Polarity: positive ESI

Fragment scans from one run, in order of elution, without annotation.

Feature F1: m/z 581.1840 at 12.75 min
# m/z	intensidad (%)
103.0579	58
105.0732	62
107.0544	13
120.0856	52
131.0538	19
144.0847	16
292.9814	19
305.9891	16
376.0698	95
377.0709	17
392.1011	100
393.1047	15
428.1196	16
485.3146	23

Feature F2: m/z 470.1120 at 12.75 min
# m/z	intensidad (%)
67.0603	3
88.0781	3
93.0718	4
116.0559	4
135.1203	3
225.9699	2
241.0620	2
267.0134	2
306.0923	3
376.1075	2
388.9593	2
390.3126	2
454.1295	2
470.1107	100

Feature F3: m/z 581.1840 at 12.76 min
# m/z	intensidad (%)
103.0578	56
105.0741	60
120.0853	53
131.0538	22
144.0867	17
292.9820	21
305.9891	20
376.0698	89
377.0715	14
392.1007	100
393.1047	17
394.0985	13
428.1223	12
485.3139	24

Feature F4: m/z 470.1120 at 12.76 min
# m/z	intensidad (%)
88.0823	3
105.0718	2
116.0541	2
120.0862	3
145.0897	4
168.9927	2
172.1209	3
252.9611	2
256.0151	3
303.9678	2
391.1870	2
429.0920	2
437.1194	2
470.1105	100

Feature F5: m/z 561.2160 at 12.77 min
# m/z	intensidad (%)
86.1015	7
292.9830	13
293.9873	6
305.9886	15
320.0028	8
334.0201	11
348.0375	7
364.1034	12
390.0857	69
391.0881	10
406.1172	100
407.1212	22
408.1154	8
448.1333	7

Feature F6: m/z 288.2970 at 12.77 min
# m/z	intensidad (%)
70.0695	40
75.0677	9
85.1048	8
88.0793	96
98.0104	11
102.0925	20
103.0582	14
106.0908	100
123.0987	14
135.0905	22
141.0711	9
251.9440	16
270.2862	10
288.2958	43

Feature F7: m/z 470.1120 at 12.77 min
# m/z	intensidad (%)
83.0574	2
88.0792	5
95.0893	2
106.0742	3
118.0721	2
186.9427	2
192.9944	2
206.0292	2
213.0452	5
236.1169	2
291.9738	3
292.9818	2
305.9929	3
470.1101	100

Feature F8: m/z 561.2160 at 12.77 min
# m/z	intensidad (%)
86.0999	9
292.9813	14
305.9881	16
334.0213	14
348.0367	8
364.1080	17
390.0847	73
391.0866	10
392.0839	11
406.1172	100
407.1219	16
408.1158	12
432.1322	8
448.1309	7

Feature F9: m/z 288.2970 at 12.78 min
# m/z	intensidad (%)
70.0689	12
71.0883	10
88.0779	100
102.0930	13
103.0585	15
106.0912	64
107.0969	8
122.0918	16
123.0952	14
135.0975	9
156.1444	11
270.2841	20
277.9927	8
288.2979	36

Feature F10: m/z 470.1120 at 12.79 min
# m/z	intensidad (%)
88.9556	3
159.0979	5
172.1185	4
186.9377	3
241.0661	4
250.1140	4
252.9569	3
281.0085	3
297.0730	5
305.1448	4
305.9940	4
326.9698	3
436.1783	3
470.1137	100

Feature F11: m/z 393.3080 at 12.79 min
# m/z	intensidad (%)
93.0370	4
116.0731	2
121.0320	11
122.0355	8
124.0241	2
141.9835	6
149.0279	100
150.0321	53
151.0327	11
334.0185	2

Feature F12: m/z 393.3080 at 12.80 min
# m/z	intensidad (%)
93.0366	4
121.0339	11
122.0354	8
149.0281	100
150.0319	54
151.0337	4
217.0499	2
292.9820	2

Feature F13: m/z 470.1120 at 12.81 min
# m/z	intensidad (%)
119.0899	7
129.0734	4
171.0889	4
172.1123	5
186.9426	5
187.9390	5
249.0748	12
255.9534	8
305.1365	8
330.9770	5
378.0620	8
401.0385	5
401.0945	6
470.1114	100

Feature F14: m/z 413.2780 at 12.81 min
# m/z	intensidad (%)
77.0431	10
101.0497	11
116.0578	43
171.0110	31
172.1276	23
189.0224	72
202.2184	12
209.2110	11
230.2634	50
231.2575	17
291.9801	12
301.1494	100
302.1473	27
413.2755	64

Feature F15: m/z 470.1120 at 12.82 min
# m/z	intensidad (%)
81.0760	5
96.0910	4
116.0573	8
169.9801	4
172.1226	15
187.9410	5
279.0214	4
305.1376	27
321.2376	5
334.0262	5
361.1849	10
363.0273	6
454.4232	4
470.1105	100

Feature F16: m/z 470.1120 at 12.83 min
# m/z	intensidad (%)
119.0885	6
147.1193	7
172.1290	7
177.0429	11
188.9371	8
249.0695	28
299.1541	5
305.1400	8
306.9971	5
318.0418	5
351.0158	5
361.2055	18
447.1419	8
470.1147	100

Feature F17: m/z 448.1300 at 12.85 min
# m/z	intensidad (%)
141.9819	9
224.9666	5
266.9794	12
292.9818	9
305.9900	6
306.9989	6
320.0074	5
334.0224	4
364.1062	16
388.1067	11
390.0875	15
406.1174	100
407.1208	23
408.1151	12

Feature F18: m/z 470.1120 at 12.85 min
# m/z	intensidad (%)
95.0882	11
116.0655	7
145.0786	14
167.0900	10
172.1184	8
173.1035	9
192.9894	8
249.0757	23
255.9604	8
258.9667	8
334.9348	8
361.2070	7
390.0817	10
470.1188	100

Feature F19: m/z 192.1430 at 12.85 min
# m/z	intensidad (%)
91.0579	14
92.0560	8
106.0700	38
107.0772	18
118.0702	8
119.0777	7
120.0847	68
121.0906	23
122.1013	14
132.0842	7
134.1007	100
135.1047	11
148.1169	14
149.1248	9

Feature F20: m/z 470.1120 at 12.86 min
# m/z	intensidad (%)
103.0543	7
138.0405	9
172.1289	6
179.0649	8
254.9595	8
292.9770	10
305.1329	13
313.0688	7
367.0579	10
377.4486	8
385.0473	7
385.0650	7
451.3656	10
470.1166	100

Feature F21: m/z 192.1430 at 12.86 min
# m/z	intensidad (%)
77.0426	7
91.0598	10
105.0738	8
106.0702	42
107.0764	30
118.0688	11
119.0773	10
120.0850	86
121.0929	20
122.0993	17
132.0858	9
134.1008	100
135.1035	12
148.1171	21

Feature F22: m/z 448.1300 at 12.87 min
# m/z	intensidad (%)
141.9824	7
224.9669	5
266.9798	9
292.9834	7
305.9899	7
306.9982	6
320.0068	5
334.0213	4
364.1061	14
388.1074	12
390.0869	14
406.1172	100
407.1205	21
408.1142	13

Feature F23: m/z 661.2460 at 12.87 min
# m/z	intensidad (%)
121.0931	7
122.1000	3
134.1004	4
149.1252	4
159.1097	2
174.1343	5
192.1445	100
193.1473	9
470.1115	68
471.1146	14
472.1091	7

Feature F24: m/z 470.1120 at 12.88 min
# m/z	intensidad (%)
116.0572	18
138.0439	21
145.0798	24
146.0906	20
172.1225	16
179.0670	24
223.9442	14
255.9687	36
292.9883	16
313.0614	16
366.1039	15
390.0862	49
398.0511	14
470.1133	100

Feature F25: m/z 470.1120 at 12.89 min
# m/z	intensidad (%)
88.0750	22
138.0410	41
146.0917	44
172.1229	29
179.0711	44
262.0530	47
292.9785	24
293.9807	22
305.9871	27
313.0651	70
362.0866	22
385.0555	60
390.0850	64
470.1082	100

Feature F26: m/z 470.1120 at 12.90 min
# m/z	intensidad (%)
120.0842	18
138.0417	24
145.0795	22
172.1204	21
179.0683	25
262.0479	16
291.9774	16
292.9791	62
305.9945	30
313.0675	21
385.0519	29
390.0842	38
398.0590	18
470.1077	100

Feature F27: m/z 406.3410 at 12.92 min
# m/z	intensidad (%)
141.9796	99
142.9849	48
165.9831	39
183.9955	89
224.9680	49
248.9671	38
266.9809	58
267.9803	46
277.9914	40
292.9830	41
305.9888	41
306.9843	53
320.0086	45
364.1121	100

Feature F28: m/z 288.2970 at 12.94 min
# m/z	intensidad (%)
70.0683	22
88.0801	100
95.0828	8
102.0946	19
106.0909	51
141.9814	6
144.0767	9
178.9674	7
194.9721	6
244.2708	7
248.9887	9
260.1502	6
270.2825	9
288.2973	50

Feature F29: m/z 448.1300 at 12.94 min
# m/z	intensidad (%)
141.9829	9
224.9678	4
266.9785	10
292.9829	7
305.9890	8
306.9991	7
320.0067	6
334.0208	4
364.1054	14
388.1067	10
390.0866	15
406.1177	100
407.1202	20
408.1155	11

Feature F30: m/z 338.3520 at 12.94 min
# m/z	intensidad (%)
69.0732	49
79.0585	54
81.0735	79
83.0892	100
91.0575	31
93.0733	88
95.0895	69
97.0685	37
97.1051	76
100.0796	27
107.0898	54
109.1041	33
121.1049	37
135.1220	27

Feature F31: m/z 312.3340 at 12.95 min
# m/z	intensidad (%)
70.0697	14
71.0545	11
74.0631	21
83.0910	23
88.0796	100
97.0672	10
102.0958	67
106.0899	30
116.1118	17
130.1287	9
213.1175	8
296.3040	17
298.3183	9
312.3328	68

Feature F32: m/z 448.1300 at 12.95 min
# m/z	intensidad (%)
141.9829	8
224.9663	6
266.9792	11
292.9825	8
293.9884	5
305.9919	5
306.9967	7
320.0059	6
364.1071	12
388.1076	9
390.0892	14
406.1171	100
407.1208	18
408.1146	11

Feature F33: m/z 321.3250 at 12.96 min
# m/z	intensidad (%)
69.0730	25
79.0586	81
81.0745	63
93.0754	50
95.0904	100
97.1054	33
107.0858	35
109.1045	43
248.9964	42
250.9689	38
265.0244	53
266.0218	27
268.0086	25
281.0580	49

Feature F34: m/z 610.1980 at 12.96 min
# m/z	intensidad (%)
73.0505	24
147.0703	38
149.0500	13
221.0912	51
265.0267	10
267.0070	100
268.0075	19
268.9926	25
281.0585	63
282.0607	12
326.9743	14
355.0791	32
356.0797	11
400.9941	28

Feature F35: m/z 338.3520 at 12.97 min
# m/z	intensidad (%)
69.0735	64
79.0577	58
81.0738	71
83.0892	100
91.0582	38
93.0736	96
95.0893	91
97.0690	43
97.1047	87
107.0894	57
109.1051	31
111.0843	29
121.1059	46
135.1212	33

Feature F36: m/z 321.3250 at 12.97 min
# m/z	intensidad (%)
69.0739	52
77.0435	30
79.0584	52
81.0719	65
83.0897	58
91.0585	43
93.0751	69
95.0895	92
97.1053	33
107.0905	44
135.1222	28
248.9995	100
265.0230	39
281.0556	34

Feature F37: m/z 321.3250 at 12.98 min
# m/z	intensidad (%)
69.0735	25
77.0424	24
79.0579	33
81.0735	60
83.0890	62
91.0585	50
93.0732	40
95.0889	100
97.1049	36
107.0912	35
109.1063	39
123.1196	19
248.9915	41
265.0279	21

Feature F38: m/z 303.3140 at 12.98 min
# m/z	intensidad (%)
77.0412	20
79.0573	11
81.0747	17
88.0802	16
91.0577	100
93.0745	88
94.0764	12
95.0910	33
105.0743	15
107.0896	43
109.1037	12
121.1055	50
135.1207	35
248.9952	12

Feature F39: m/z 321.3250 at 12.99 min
# m/z	intensidad (%)
67.0586	27
69.0727	36
79.0595	58
81.0735	94
83.0887	59
91.0581	38
93.0732	73
95.0895	100
97.1060	40
109.1054	39
121.1056	28
135.1167	28
248.9967	41
265.0280	27

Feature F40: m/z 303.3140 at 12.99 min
# m/z	intensidad (%)
77.0421	22
79.0576	50
80.0624	11
81.0743	43
88.0808	11
91.0586	100
93.0731	98
95.0910	51
105.0766	13
107.0885	46
121.1063	51
122.1099	10
135.1232	19
149.1342	25

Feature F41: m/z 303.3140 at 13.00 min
# m/z	intensidad (%)
67.0569	14
77.0425	36
79.0580	44
81.0738	64
91.0579	92
93.0736	100
95.0900	39
105.0751	17
107.0903	32
119.0895	7
121.1051	47
135.1218	45
137.1072	11
249.0006	8

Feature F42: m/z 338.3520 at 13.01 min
# m/z	intensidad (%)
69.0734	62
79.0580	58
81.0737	73
83.0893	100
91.0579	35
93.0736	92
95.0893	90
97.0687	52
97.1048	79
107.0896	64
109.1050	35
111.0847	31
121.1054	48
135.1215	32

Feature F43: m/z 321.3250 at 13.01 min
# m/z	intensidad (%)
67.0572	22
69.0741	31
77.0419	19
79.0578	41
81.0739	58
83.0896	50
93.0737	47
95.0900	100
97.1040	31
107.0893	23
109.1063	29
121.1054	18
135.1197	16
248.9980	28

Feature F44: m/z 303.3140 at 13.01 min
# m/z	intensidad (%)
67.0576	18
77.0441	15
79.0583	49
81.0739	30
91.0589	65
93.0737	100
95.0890	42
107.0898	77
109.1043	19
119.0899	11
121.1059	36
135.1230	22
149.1362	11
249.0039	14

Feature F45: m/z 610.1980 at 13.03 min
# m/z	intensidad (%)
73.0504	25
147.0705	38
149.0506	17
221.0908	53
265.0267	13
267.0066	100
268.0071	21
268.9922	31
281.0587	66
282.0594	16
326.9740	16
355.0786	35
356.0791	12
400.9943	35

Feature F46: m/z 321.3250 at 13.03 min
# m/z	intensidad (%)
67.0580	39
69.0741	34
77.0422	24
79.0583	45
81.0740	79
83.0883	49
93.0745	49
95.0897	100
97.1050	33
109.1061	33
121.1053	26
248.9980	33
265.0274	33
281.0591	22

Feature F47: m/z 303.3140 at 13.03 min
# m/z	intensidad (%)
67.0592	14
77.0416	17
79.0582	31
81.0744	45
91.0575	70
93.0738	100
95.0903	51
107.0883	33
109.1042	16
121.1044	25
135.1230	18
147.1162	13
149.1382	18
248.9973	20

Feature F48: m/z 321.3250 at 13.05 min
# m/z	intensidad (%)
67.0580	38
69.0739	22
79.0588	67
81.0742	100
83.0881	51
93.0729	51
95.0892	81
97.1040	26
109.1065	31
248.9962	98
250.9792	26
265.0272	74
267.0147	23
281.0608	45

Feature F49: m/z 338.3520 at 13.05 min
# m/z	intensidad (%)
69.0733	65
79.0580	50
81.0734	74
83.0892	100
91.0581	34
93.0736	94
95.0895	88
97.0688	44
97.1051	79
100.0798	30
107.0897	55
109.1054	31
121.1055	46
135.1218	35

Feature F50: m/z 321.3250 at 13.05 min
# m/z	intensidad (%)
69.0745	24
79.0567	36
81.0733	68
83.0909	27
93.0745	47
95.0890	60
97.1066	26
107.0892	21
109.1055	29
248.9973	100
249.9955	21
250.9898	22
265.0281	53
281.0581	33

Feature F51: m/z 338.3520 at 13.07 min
# m/z	intensidad (%)
69.0735	60
79.0575	38
81.0732	61
83.0889	100
91.0582	27
93.0732	89
95.0893	82
97.0690	40
97.1048	72
100.0799	30
107.0896	45
109.1049	25
121.1050	34
135.1214	31

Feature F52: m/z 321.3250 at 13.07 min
# m/z	intensidad (%)
81.0741	16
91.0586	12
93.0741	24
95.0903	28
97.1056	11
109.1051	12
205.0227	23
248.9956	100
249.9936	16
250.9816	32
265.0273	83
267.0154	23
281.0582	60
282.0623	10

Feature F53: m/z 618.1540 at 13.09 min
# m/z	intensidad (%)
617.1525	100
617.2383	1
618.1523	69
618.2239	1

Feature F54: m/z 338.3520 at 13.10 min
# m/z	intensidad (%)
69.0737	80
79.0585	40
81.0737	85
83.0893	100
93.0739	99
95.0895	86
97.0688	49
97.1051	82
100.0802	34
107.0891	79
109.1044	36
111.0850	38
121.1061	33
135.1210	41

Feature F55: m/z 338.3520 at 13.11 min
# m/z	intensidad (%)
69.0732	62
79.0575	38
81.0737	57
83.0893	100
91.0587	28
93.0741	69
95.0888	90
97.0688	50
97.1045	86
100.0794	30
107.0897	55
109.1054	44
111.0852	30
121.1046	37

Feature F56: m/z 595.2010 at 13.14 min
# m/z	intensidad (%)
103.0581	49
105.0737	54
120.0849	48
131.0534	22
144.0855	16
267.0069	26
268.0065	15
268.9992	14
292.9810	15
305.9905	20
390.0855	78
391.0881	14
406.1168	100
407.1195	21

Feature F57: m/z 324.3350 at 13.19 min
# m/z	intensidad (%)
69.0739	1
84.0842	2
86.1001	50
87.1024	3
95.0934	1
112.0763	1
140.1109	3
142.1272	3
156.1432	3
250.9788	2
252.9580	1
267.0179	2
324.3343	100

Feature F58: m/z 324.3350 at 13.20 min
# m/z	intensidad (%)
69.0723	2
84.0857	2
86.0998	45
87.1035	3
112.0800	1
142.1283	1
156.1436	3
170.1596	1
250.9705	2
250.9915	2
252.9598	1
267.0243	2
283.0558	1
324.3340	100

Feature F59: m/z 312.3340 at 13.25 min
# m/z	intensidad (%)
72.0481	5
81.0734	1
88.0782	1
95.0888	1
100.0794	3
102.0953	6
114.0953	1
116.1110	12
117.1143	1
130.1274	5
144.1431	2
312.3341	100

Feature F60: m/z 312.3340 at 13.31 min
# m/z	intensidad (%)
71.0901	1
72.0468	6
88.0785	1
95.0875	1
100.0807	3
102.0954	7
106.0901	1
116.1111	11
130.1261	4
144.1402	2
312.3342	100
